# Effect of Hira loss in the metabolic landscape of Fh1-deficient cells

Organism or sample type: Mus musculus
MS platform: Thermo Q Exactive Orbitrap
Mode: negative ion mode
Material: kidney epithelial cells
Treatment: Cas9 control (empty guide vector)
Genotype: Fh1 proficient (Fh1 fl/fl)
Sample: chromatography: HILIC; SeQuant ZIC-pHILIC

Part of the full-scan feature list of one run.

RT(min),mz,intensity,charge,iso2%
10.63,175.025,8.4e5,1,-
10.63,194.906,5.2e5,-,-
10.63,116.035,2.9e5,-,-
10.63,388.001,1.4e5,-,-
10.63,130.096,1.3e5,-,-
10.63,217.036,1.2e5,-,-
10.63,185.065,9.4e4,-,-
10.64,185.057,1.4e5,-,-
10.64,185.093,1.1e5,-,-
10.64,216.060,1.1e5,-,-
10.64,196.055,9.0e4,-,-
10.64,554.178,8.8e4,-,-
10.64,213.186,8.4e4,-,-
10.66,175.061,1.5e5,-,-
10.68,204.052,7.3e5,1,-
10.68,115.004,4.4e5,-,-
10.68,252.885,2.0e5,-,-
10.68,257.067,8.9e4,-,-
10.68,235.954,8.7e4,-,-
10.68,126.056,8.5e4,-,-
10.68,312.973,8.4e4,-,-
10.70,243.063,6.4e5,1,-
10.70,254.883,2.2e5,-,-
10.70,80.917,1.9e5,-,-
10.70,262.071,1.7e5,-,-
10.70,611.200,1.7e5,-,-
10.70,260.089,1.5e5,-,-
10.70,116.929,1.3e5,-,-
10.70,404.106,1.1e5,-,-
10.70,194.083,9.8e4,-,-
10.70,129.541,9.3e4,-,-
10.70,423.034,9.0e4,-,-
10.72,265.084,1.8e5,-,-
10.72,178.816,1.2e5,-,-
10.72,268.740,1.2e5,-,-
10.72,326.097,1.2e5,-,-
10.72,191.056,1.1e5,-,-
10.74,474.148,7.1e5,-,-
10.74,305.996,3.4e5,-,-
10.74,176.818,9.1e4,-,-
10.76,383.974,2.6e5,-,-
10.76,149.097,1.0e5,-,-
10.76,137.987,9.1e4,-,-
10.76,291.084,8.8e4,-,-
10.76,132.040,8.8e4,-,-
10.76,164.083,8.7e4,-,-
10.76,172.001,8.6e4,-,-
10.78,132.868,6.3e5,-,-
10.78,232.925,4.0e5,-,-
10.78,343.118,3.2e5,-,-
10.78,341.110,2.9e5,-,-
10.78,154.948,2.8e5,-,-
10.78,282.099,2.5e5,-,-
10.78,125.900,2.3e5,-,-
10.78,181.072,2.3e5,-,-
10.78,217.083,2.0e5,-,-
10.78,379.136,1.4e5,-,-
10.78,301.066,1.3e5,-,-
10.78,173.958,1.2e5,-,-
10.78,115.921,1.1e5,-,-
10.78,222.792,1.0e5,-,-
10.78,198.992,9.9e4,-,-
10.78,224.791,9.7e4,-,-
10.78,126.905,9.1e4,-,-
10.78,220.793,8.5e4,-,-
10.78,88.988,8.4e4,-,-
10.80,87.045,9.9e5,-,-
10.80,160.062,5.7e5,-,-
10.80,287.051,5.2e5,-,-
10.80,154.012,3.8e5,-,-
10.80,133.028,2.9e5,-,-
10.80,157.087,2.0e5,-,-
10.80,475.151,1.5e5,-,-
10.80,249.171,1.4e5,-,-
10.82,121.041,3.0e5,-,-
10.82,198.955,1.7e5,-,-
10.82,211.134,9.8e4,-,-
10.84,132.036,6.0e5,-,-
10.84,132.025,5.4e5,-,-
10.84,209.013,5.4e5,-,-
10.84,125.900,2.8e5,-,-
10.84,315.097,2.5e5,-,-
10.84,132.024,1.8e5,-,-
10.84,266.741,1.5e5,-,-
10.84,272.055,1.1e5,-,-
10.84,132.039,1.0e5,-,-
10.84,107.050,9.3e4,-,-
10.86,97.030,1.1e5,-,-
10.88,93.035,1.1e6,-,-
10.88,129.092,9.9e5,-,-
10.88,174.033,4.2e5,-,-
10.88,187.025,1.6e5,-,-
10.90,489.144,2.4e5,1,-
10.90,337.079,8.7e4,-,-
10.90,173.980,8.3e4,-,-
10.91,114.020,9.3e5,1,-
10.93,168.043,9.3e5,1,-
10.93,156.030,4.2e5,-,-
10.93,175.038,2.7e5,-,-
10.93,334.127,2.6e5,-,-
10.93,343.092,2.2e5,-,-
10.93,196.073,1.9e5,-,-
10.93,138.980,1.3e5,-,-
10.93,148.041,1.2e5,-,-
10.95,159.030,3.3e5,-,-
10.95,154.028,2.3e5,-,-
10.95,365.125,1.8e5,-,-
10.95,95.962,1.8e5,-,-
10.95,260.037,8.3e4,-,-
10.97,122.985,1.1e6,-,-
10.97,225.065,9.1e5,1,-
10.97,152.012,8.4e5,-,-
10.97,228.065,6.7e5,-,-
10.97,427.126,2.7e5,-,-
10.97,229.060,8.5e4,-,-
10.99,226.049,4.5e5,-,-
10.99,349.121,3.2e5,-,-
10.99,200.070,2.5e5,-,-
10.99,766.110,1.8e5,1,-
10.99,242.080,1.2e5,-,-
10.99,155.108,9.8e4,-,-
10.99,98.974,8.6e4,-,-
11.01,243.099,6.2e5,1,-
11.01,280.036,5.6e5,-,-
11.01,382.551,3.8e5,2,-
11.01,74.025,2.8e5,-,-
11.01,183.083,1.2e5,-,-
11.01,181.015,1.1e5,-,-
11.01,238.128,1.1e5,-,-
11.01,576.214,9.7e4,-,-
11.01,449.108,9.2e4,-,-
11.01,426.163,8.9e4,-,-
11.01,731.259,8.3e4,-,-
11.03,548.192,1.9e5,1,-
11.03,246.064,1.6e5,-,-
11.05,217.083,9.6e5,1,-
11.05,173.009,7.7e5,1,-
11.05,104.035,5.4e5,-,-
11.05,296.039,2.2e5,-,-
11.07,103.999,8.5e5,-,-
11.07,180.952,1.1e5,-,-
11.07,240.144,1.0e5,-,-
11.09,111.009,2.3e5,-,-
11.09,248.078,1.4e5,-,-
11.09,184.025,1.3e5,-,-
11.09,132.026,1.1e5,-,-
11.11,112.041,9.0e5,-,-
11.11,202.036,7.2e5,-,-
11.11,211.062,1.2e5,-,-
11.11,175.061,1.2e5,-,-
11.11,294.180,1.1e5,-,-
11.11,219.187,8.8e4,-,-
11.13,280.104,5.1e5,1,-
11.13,201.077,2.5e5,-,-
11.13,245.104,1.1e5,-,-
11.15,247.094,1.1e6,1,-
11.15,80.965,4.1e5,-,-
11.15,125.900,2.5e5,-,-
11.15,284.099,2.5e5,-,-
11.15,224.024,2.3e5,-,-
11.15,243.028,2.3e5,-,-
11.15,227.093,2.1e5,-,-
11.15,164.036,1.9e5,-,-
11.15,283.106,1.7e5,-,-
11.15,191.057,1.3e5,-,-
11.15,188.057,1.1e5,-,-
11.15,216.060,8.4e4,-,-
11.17,145.062,1.2e6,1,-
11.17,190.018,7.1e5,-,-
11.17,242.052,6.0e5,-,-
11.17,74.025,2.5e5,-,-
11.17,325.126,2.2e5,-,-
11.17,177.041,2.1e5,-,-
11.17,321.088,1.9e5,-,-
11.17,417.189,1.8e5,-,-
11.17,141.067,1.5e5,-,-
11.17,221.013,1.5e5,-,-
11.17,217.072,1.4e5,-,-
11.17,423.031,1.4e5,-,-
11.17,296.114,1.4e5,-,-
11.17,158.054,1.4e5,-,-
11.17,370.082,1.3e5,-,-
11.17,141.003,1.3e5,-,-
11.17,253.033,9.9e4,-,-
11.17,242.104,9.5e4,-,-
11.17,170.102,8.7e4,-,-
11.17,117.056,8.5e4,-,-
11.18,269.090,8.1e5,1,-
11.18,349.162,4.9e5,1,-
11.18,167.997,3.2e5,-,-
11.18,369.122,2.5e5,-,-
11.18,141.020,2.3e5,-,-
11.18,288.084,2.3e5,-,-
11.18,216.088,2.1e5,-,-
11.18,278.982,2.0e5,-,-
11.18,725.254,2.0e5,-,-
11.18,244.120,1.6e5,-,-
11.18,418.173,1.5e5,-,-
11.18,460.168,1.4e5,-,-
11.18,545.189,1.2e5,-,-
11.18,231.052,1.2e5,-,-
11.18,401.076,1.1e5,-,-
11.18,381.104,1.1e5,-,-
11.18,396.167,8.8e4,-,-
11.18,174.078,8.8e4,-,-
11.20,93.035,1.1e6,-,-
11.20,282.034,4.1e5,-,-
11.20,277.034,3.6e5,-,-
11.20,362.123,2.9e5,-,-
11.20,274.105,2.5e5,-,-
11.20,547.170,2.4e5,-,-
11.20,125.900,2.4e5,-,-
11.20,363.099,2.2e5,-,-
11.20,326.125,2.1e5,-,-
11.20,205.053,2.0e5,-,-
11.20,306.092,1.9e5,-,-
11.20,298.115,1.9e5,-,-
11.20,555.156,1.6e5,-,-
11.20,170.083,1.5e5,-,-
11.20,269.104,1.5e5,-,-
11.20,259.083,1.4e5,-,-
11.20,564.169,1.2e5,-,-
11.20,390.145,1.2e5,-,-
11.20,386.183,1.1e5,-,-
11.20,239.078,1.1e5,-,-
11.20,196.055,9.7e4,-,-
11.20,162.041,9.7e4,-,-
11.20,333.060,9.5e4,-,-
11.20,288.067,9.0e4,-,-
11.20,140.011,8.8e4,-,-
11.20,257.067,8.4e4,-,-
11.20,137.025,8.4e4,-,-
11.22,166.015,1.0e6,1,-
11.22,78.959,7.9e5,-,-
11.22,260.981,6.6e5,1,-
11.22,258.983,6.3e5,-,-
11.22,222.062,6.2e5,-,-
11.22,113.025,5.0e5,-,-
11.22,360.012,4.6e5,-,-
11.22,157.014,4.2e5,-,-
11.22,105.936,2.9e5,-,-
11.22,445.084,2.2e5,-,-
11.22,383.101,2.1e5,1,-
11.22,306.095,1.9e5,-,-
11.22,487.101,1.8e5,-,-
11.22,310.130,1.7e5,-,-
11.22,145.051,1.6e5,-,-
11.22,124.008,1.3e5,-,-
11.22,188.093,1.0e5,-,-
11.22,330.128,9.8e4,-,-
11.22,354.073,9.7e4,-,-
11.22,214.049,9.3e4,-,-
11.22,224.093,8.7e4,-,-
11.24,253.051,1.2e6,-,-
11.24,248.984,1.1e6,-,-
11.24,351.071,7.0e5,1,-
11.24,122.025,6.9e5,-,-
11.24,352.998,3.8e5,-,-
11.24,212.963,3.7e5,-,-
11.24,78.919,2.9e5,-,-
11.24,326.962,2.4e5,-,-
11.24,261.073,2.2e5,-,-
11.24,125.025,2.2e5,-,-
11.24,354.995,2.0e5,-,-
11.24,203.057,1.7e5,-,-
11.24,363.075,1.6e5,-,-
11.24,356.993,1.6e5,-,-
11.24,185.093,1.3e5,-,-
11.24,226.109,1.1e5,-,-
11.24,254.104,1.1e5,-,-
11.24,311.114,1.0e5,-,-
11.24,573.211,9.4e4,-,-
11.24,152.072,8.8e4,-,-
11.26,193.036,6.5e5,-,-
11.26,300.050,3.6e5,-,-
11.26,113.061,1.6e5,-,-
11.26,88.988,1.5e5,-,-
11.26,478.091,1.5e5,-,-
11.26,122.033,1.1e5,-,-
11.26,291.084,8.5e4,-,-
11.28,346.057,5.1e5,1,-
11.28,329.125,4.0e5,-,-
11.28,80.917,3.2e5,-,-
11.28,438.986,1.2e5,-,-
11.28,189.077,1.0e5,-,-
11.28,155.072,9.8e4,-,-
11.30,183.975,8.9e5,-,-
11.30,134.047,5.5e5,-,-
11.30,135.030,1.3e5,-,-
11.30,215.093,1.3e5,-,-
11.30,411.031,1.0e5,-,-
11.30,148.044,8.8e4,-,-
11.30,141.056,8.4e4,-,-
11.32,120.013,4.9e5,-,-
11.32,151.985,1.1e5,-,-
11.32,166.023,1.1e5,-,-
11.32,240.015,9.3e4,-,-
11.36,125.900,1.9e5,-,-
11.36,235.954,1.4e5,-,-
11.36,141.092,1.4e5,-,-
11.36,206.047,1.1e5,-,-
11.36,186.041,8.4e4,-,-
11.36,260.999,8.4e4,-,-
11.38,129.092,9.2e5,-,-
11.38,323.029,5.8e5,-,-
11.38,172.025,4.3e5,-,-
11.38,133.014,3.2e5,-,-
11.38,154.037,1.8e5,-,-
11.38,558.066,1.6e5,-,-
11.38,335.080,1.5e5,-,-
11.38,263.098,1.1e5,-,-
11.38,229.012,1.0e5,-,-
11.38,195.906,8.5e4,-,-
11.40,103.004,3.1e5,-,-
11.40,154.948,1.4e5,-,-
11.40,199.098,9.6e4,-,-
11.40,232.925,8.8e4,-,-
11.42,251.004,7.7e5,-,-
11.42,274.105,3.7e5,-,-
11.42,103.040,2.5e5,-,-
11.42,260.089,2.4e5,-,-
11.42,250.008,1.9e5,-,-
11.42,254.883,1.5e5,-,-
11.42,252.885,1.4e5,-,-
11.43,328.982,4.8e5,-,-
11.43,409.016,3.6e5,-,-
11.43,327.985,1.2e5,-,-
11.45,317.029,8.9e5,-,-
11.45,476.076,7.7e5,-,-
11.45,228.958,4.9e5,-,-
11.45,174.947,4.8e5,-,-
11.45,342.957,2.9e5,-,-
11.45,173.009,2.0e5,-,-
11.45,402.923,2.0e5,-,-
11.45,420.934,1.8e5,-,-
11.45,90.971,1.1e5,-,-
11.45,360.017,9.3e4,-,-
11.47,398.956,9.8e5,-,-
11.47,313.045,4.1e5,-,-
11.47,341.005,3.0e5,-,-
11.47,268.917,2.7e5,-,-
11.47,380.946,1.8e5,-,-
11.47,354.060,1.1e5,-,-
11.47,416.967,1.0e5,-,-
11.47,365.050,9.3e4,-,-
11.47,357.000,8.4e4,-,-
11.49,380.027,1.7e5,-,-
11.49,789.142,1.1e5,-,-
11.51,309.006,5.0e5,-,-
11.51,628.058,2.5e5,-,-
11.51,421.118,2.1e5,-,-
11.51,393.096,1.8e5,-,-
11.51,201.017,1.3e5,-,-
11.51,517.113,9.2e4,-,-
11.51,333.024,8.5e4,-,-
11.53,421.065,6.0e5,-,-
11.53,120.981,3.8e5,-,-
11.53,151.521,3.0e5,-,-
11.53,684.053,2.5e5,-,-
11.53,125.900,2.1e5,-,-
11.53,288.007,2.0e5,-,-
11.53,290.100,1.9e5,-,-
11.53,632.101,1.2e5,-,-
11.53,710.050,9.7e4,-,-
11.53,632.072,8.7e4,-,-
11.55,232.011,3.6e5,-,-
11.55,817.112,2.1e5,-,-
11.55,194.997,1.8e5,-,-
11.55,443.048,1.5e5,-,-
11.55,111.020,1.5e5,-,-
11.55,839.092,9.4e4,-,-
11.55,632.153,8.9e4,-,-
11.57,99.009,9.1e5,-,-
11.57,211.026,1.1e5,-,-
11.59,322.045,1.3e5,-,-
11.61,344.977,3.4e5,-,-
11.61,430.103,1.1e5,-,-
11.61,227.937,9.0e4,-,-
11.61,422.954,8.7e4,-,-
11.63,130.999,1.3e5,-,-
11.65,396.958,1.1e5,-,-
11.65,375.034,9.2e4,-,-
11.67,318.980,1.4e5,-,-
11.67,192.023,9.6e4,-,-
11.69,93.035,1.0e6,-,-
11.69,80.917,2.7e5,-,-
11.69,94.993,1.1e5,-,-
11.69,163.025,8.7e4,-,-
11.71,260.089,9.2e5,1,-
11.71,233.078,7.7e5,1,-
11.71,206.047,1.2e5,-,-
11.72,306.990,2.7e5,-,-
11.72,83.266,2.5e5,-,-
11.72,384.967,1.7e5,-,-
11.72,266.089,1.3e5,-,-
11.72,355.042,1.3e5,-,-
11.72,310.130,1.1e5,-,-
11.72,222.792,9.7e4,-,-
11.72,270.969,9.6e4,-,-
11.72,245.104,8.8e4,-,-
